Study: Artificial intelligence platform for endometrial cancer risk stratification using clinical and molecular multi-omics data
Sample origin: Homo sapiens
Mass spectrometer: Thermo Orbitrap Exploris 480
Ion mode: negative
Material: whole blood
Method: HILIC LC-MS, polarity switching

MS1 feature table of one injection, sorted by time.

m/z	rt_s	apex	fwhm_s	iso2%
705.985	402	1.2e6	7	-
743.051	402	1.2e6	5	-
504.056	402	1.2e6	5	-
803.962	402	9.8e5	6	-
100.335	402	8.6e5	3	-
870.492	402	7.7e5	4	-
564.028	402	6.4e5	5	-
828.989	402	3.1e6	14	-
709.978	402	2.5e6	15	-
881.971	402	2.2e6	7	-
787.987	402	2.0e6	4	-
1045.978	402	1.2e6	7	-
102.056	402	1.0e6	4	-
306.015	402	5.9e5	6	-
660.046	403	7.8e6	5	-
844.963	403	2.4e6	16	-
906.055	403	1.6e6	5	-
758.022	403	1.2e6	3	-
512.014	403	1.1e6	4	-
428.022	403	1.0e6	6	-
988.058	403	9.8e5	4	-
578.043	404	8.1e6	6	-
742.048	404	5.9e6	5	-
291.007	404	3.7e6	23	-
824.053	404	2.7e6	5	-
992.995	404	2.3e6	7	-
833.485	404	2.3e6	13	-
967.967	404	2.1e6	13	-
751.481	404	1.9e6	13	-
1012.018	404	1.7e6	5	-
456.982	404	1.6e6	4	-
1141.028	404	1.6e6	13	-
920.980	404	1.4e6	13	-
718.046	404	1.4e6	11	-
964.475	404	1.2e6	6	-
942.997	404	7.8e5	6	-
944.006	404	5.7e6	12	-
455.013	404	5.0e6	16	-
791.981	404	4.5e6	14	-
1067.513	404	2.7e6	9	-
